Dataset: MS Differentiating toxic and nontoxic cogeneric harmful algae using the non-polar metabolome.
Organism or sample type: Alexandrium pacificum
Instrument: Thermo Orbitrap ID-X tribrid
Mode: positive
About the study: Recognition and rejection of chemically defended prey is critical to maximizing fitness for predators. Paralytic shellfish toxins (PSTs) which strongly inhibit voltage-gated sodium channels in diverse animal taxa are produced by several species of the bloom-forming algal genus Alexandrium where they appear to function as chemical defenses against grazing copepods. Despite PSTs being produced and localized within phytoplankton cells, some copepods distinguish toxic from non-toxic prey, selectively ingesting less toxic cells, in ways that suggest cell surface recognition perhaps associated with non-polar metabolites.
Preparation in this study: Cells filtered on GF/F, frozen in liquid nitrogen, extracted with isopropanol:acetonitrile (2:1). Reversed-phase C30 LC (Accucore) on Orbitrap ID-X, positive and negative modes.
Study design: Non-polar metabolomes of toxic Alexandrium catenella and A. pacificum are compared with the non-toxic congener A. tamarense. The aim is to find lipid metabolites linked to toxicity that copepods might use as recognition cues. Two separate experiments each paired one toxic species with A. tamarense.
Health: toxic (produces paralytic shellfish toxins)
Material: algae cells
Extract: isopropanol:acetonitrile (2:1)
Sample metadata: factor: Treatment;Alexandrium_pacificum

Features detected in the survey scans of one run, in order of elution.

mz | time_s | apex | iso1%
864.693 | 389 | 9.8e5 | 58
642.525 | 389 | 6.6e5 | -
685.499 | 389 | 6.5e5 | -
1018.074 | 389 | 6.5e5 | 60
917.728 | 389 | 6.3e5 | -
1023.748 | 389 | 6.1e5 | -
940.723 | 390 | 3.0e6 | 52
525.488 | 390 | 2.7e6 | 40
542.514 | 390 | 2.4e6 | 26
736.609 | 390 | 1.1e6 | 65
1146.902 | 390 | 7.8e5 | 114
955.722 | 390 | 6.3e5 | -
1338.081 | 390 | 6.2e5 | 128
1010.802 | 391 | 1.1e6 | 76
766.635 | 391 | 1.1e6 | 59
903.691 | 391 | 1.0e6 | -
638.572 | 391 | 2.8e6 | 52
648.593 | 391 | 2.3e6 | 52
535.556 | 391 | 1.5e6 | 44
612.593 | 391 | 9.9e5 | 46
643.527 | 391 | 9.8e5 | 30
570.546 | 391 | 8.6e5 | 36
838.677 | 391 | 8.6e5 | 56
749.570 | 391 | 7.6e5 | 28
1238.050 | 391 | 7.4e5 | 97
790.656 | 391 | 6.3e5 | 38
622.661 | 392 | 9.7e5 | 33
642.603 | 392 | 9.1e5 | 43
880.703 | 392 | 8.6e5 | -
769.574 | 392 | 7.9e5 | 53
647.559 | 392 | 6.4e5 | -
806.687 | 392 | 6.3e5 | -
794.687 | 392 | 6.2e5 | -
902.687 | 392 | 1.8e6 | -
918.698 | 392 | 1.7e6 | 66
792.614 | 392 | 7.6e5 | 50
662.572 | 393 | 3.9e6 | 43
1254.866 | 393 | 3.5e6 | 68
895.621 | 393 | 2.4e6 | 69
856.703 | 393 | 1.1e6 | 69
881.627 | 393 | 8.1e5 | 47
876.672 | 393 | 2.2e6 | 58
1372.832 | 393 | 1.1e6 | 88
774.624 | 393 | 7.7e5 | 51
1355.805 | 394 | 1.6e6 | 65
1116.771 | 394 | 1.4e6 | 87
1004.734 | 394 | 8.5e5 | 76
840.671 | 394 | 8.4e5 | 60
950.723 | 394 | 2.9e6 | 76
907.656 | 394 | 8.7e5 | 50
885.600 | 395 | 3.1e6 | 56
868.645 | 395 | 2.3e6 | 74
675.604 | 395 | 2.2e6 | 38
826.713 | 395 | 2.1e6 | 49
964.739 | 395 | 2.0e6 | 71
892.645 | 395 | 1.3e6 | 69
852.671 | 395 | 1.2e6 | 55
973.732 | 395 | 8.7e5 | -
762.709 | 395 | 6.9e5 | 58
604.566 | 395 | 6.0e5 | -
726.640 | 396 | 2.1e6 | 66
703.564 | 396 | 1.9e6 | 53
728.583 | 396 | 7.2e5 | 42
804.614 | 396 | 3.8e6 | 62
944.755 | 396 | 2.4e6 | 61
856.645 | 396 | 1.2e6 | 67
921.679 | 397 | 1.6e6 | 57
972.729 | 397 | 1.1e6 | -
824.640 | 397 | 7.6e5 | -
762.624 | 397 | 6.6e5 | 60
886.713 | 397 | 3.4e6 | 60
748.567 | 397 | 1.6e6 | -
638.608 | 398 | 4.0e6 | 43
478.389 | 398 | 2.7e6 | 37
596.561 | 398 | 2.5e6 | 43
652.624 | 398 | 1.9e6 | 44
573.485 | 398 | 1.6e6 | 47
928.760 | 398 | 1.3e6 | 60
295.263 | 398 | 7.2e5 | -
595.541 | 398 | 6.6e5 | -
971.695 | 398 | 2.1e6 | 68
822.682 | 398 | 1.1e6 | 48
750.559 | 398 | 6.9e5 | -
883.643 | 399 | 1.1e6 | 61
1386.848 | 399 | 9.5e5 | 74
798.640 | 399 | 9.0e5 | 51
992.755 | 399 | 4.1e6 | 64
1062.833 | 399 | 2.6e6 | 70
1076.849 | 399 | 1.7e6 | 72
1369.821 | 399 | 1.1e6 | 78
1020.786 | 399 | 6.2e5 | 67
906.776 | 400 | 1.7e6 | 65
800.604 | 400 | 1.6e6 | -
761.641 | 400 | 1.3e6 | 52
1582.138 | 400 | 8.4e5 | 108
948.765 | 400 | 7.5e5 | 54
862.713 | 400 | 6.6e5 | 35
850.713 | 400 | 6.6e5 | 34
764.640 | 400 | 6.0e5 | 57
854.687 | 400 | 1.3e6 | -
1099.709 | 400 | 1.3e6 | 57
898.713 | 400 | 1.3e6 | 62
688.588 | 400 | 1.1e6 | 57
928.703 | 400 | 1.1e6 | 62
942.739 | 400 | 8.5e5 | 52
974.781 | 400 | 8.1e5 | 75
818.630 | 400 | 8.0e5 | 49
802.656 | 400 | 7.4e5 | -
618.525 | 400 | 6.6e5 | 44
970.771 | 400 | 6.3e5 | -
598.577 | 402 | 3.7e6 | 37
910.692 | 402 | 2.6e6 | -
934.692 | 402 | 1.9e6 | 71
1120.769 | 402 | 1.4e6 | 67
692.583 | 402 | 1.0e6 | 45
910.714 | 402 | 8.2e5 | -
740.640 | 402 | 7.1e5 | 46
894.661 | 402 | 3.3e6 | 57
952.739 | 402 | 2.8e6 | 58
906.260 | 402 | 2.5e6 | 87
806.687 | 402 | 1.8e6 | 54
976.739 | 402 | 1.7e6 | 81
887.616 | 402 | 1.6e6 | -
966.755 | 402 | 1.5e6 | 78
904.761 | 402 | 1.4e6 | 79
990.755 | 402 | 1.3e6 | 56
911.617 | 402 | 1.2e6 | 84
872.698 | 402 | 8.7e5 | 54
884.755 | 402 | 7.2e5 | 63
698.572 | 402 | 6.9e5 | -
784.624 | 402 | 6.4e5 | 62
948.729 | 403 | 2.2e6 | 67
994.722 | 403 | 1.2e6 | 58
954.718 | 403 | 1.2e6 | 79
856.645 | 403 | 8.0e5 | -
925.732 | 403 | 7.6e5 | -
1332.913 | 403 | 1.5e6 | 88
742.598 | 403 | 1.5e6 | 47
173.448 | 404 | 8.9e5 | -
1174.933 | 404 | 6.4e5 | 64
593.598 | 404 | 3.5e6 | 37
680.703 | 404 | 2.4e6 | 47
1761.403 | 404 | 1.3e6 | 131
664.588 | 404 | 1.3e6 | -
1047.818 | 404 | 1.2e6 | 59
969.759 | 404 | 6.9e5 | -
1068.844 | 404 | 6.8e5 | 54
1289.865 | 404 | 6.7e5 | -
812.698 | 405 | 3.9e6 | 48
1118.787 | 405 | 2.4e6 | 69
694.577 | 405 | 7.7e5 | -
884.698 | 405 | 7.4e5 | 62
950.802 | 405 | 4.5e6 | 62
962.802 | 405 | 2.8e6 | 57
694.719 | 405 | 1.9e6 | 43
976.817 | 405 | 1.6e6 | 58
1020.738 | 405 | 8.2e5 | 70
1122.781 | 405 | 6.0e5 | 69
903.564 | 406 | 4.4e6 | 59
1094.787 | 406 | 4.0e6 | 72
887.616 | 406 | 2.8e6 | 68
911.691 | 406 | 2.7e6 | -
1382.929 | 406 | 2.3e6 | 76
924.729 | 406 | 1.1e6 | -
1004.791 | 406 | 8.3e5 | 56
820.703 | 406 | 7.9e5 | -
828.672 | 406 | 7.3e5 | 67
821.706 | 406 | 6.9e5 | -
966.755 | 407 | 4.4e6 | 62
870.661 | 407 | 3.1e6 | 79
804.672 | 407 | 2.1e6 | 63
880.724 | 407 | 1.4e6 | 70
906.740 | 407 | 1.4e6 | 60
885.658 | 407 | 7.8e5 | -
811.643 | 407 | 6.1e5 | -
900.729 | 407 | 3.3e6 | 55
974.744 | 407 | 2.2e6 | 71
780.672 | 407 | 1.4e6 | 49
766.656 | 407 | 1.3e6 | 50
950.781 | 407 | 1.1e6 | 52
1797.303 | 407 | 8.9e5 | 152
844.645 | 407 | 8.2e5 | -
934.740 | 407 | 8.0e5 | -
845.649 | 407 | 7.9e5 | -
884.734 | 407 | 7.0e5 | -
978.755 | 408 | 3.4e6 | 75
740.640 | 408 | 1.5e6 | 58
959.687 | 408 | 1.4e6 | 83
993.774 | 408 | 1.3e6 | -
913.632 | 408 | 1.1e6 | 66
1847.320 | 408 | 1.1e6 | 137
173.448 | 408 | 1.0e6 | -
988.739 | 408 | 1.0e6 | 94
926.781 | 408 | 8.3e5 | 61
988.818 | 408 | 2.5e6 | 73
1002.833 | 408 | 1.6e6 | -
1282.897 | 408 | 1.2e6 | -
647.459 | 408 | 1.0e6 | 43
1255.870 | 408 | 7.0e5 | -
944.755 | 409 | 2.8e6 | 58
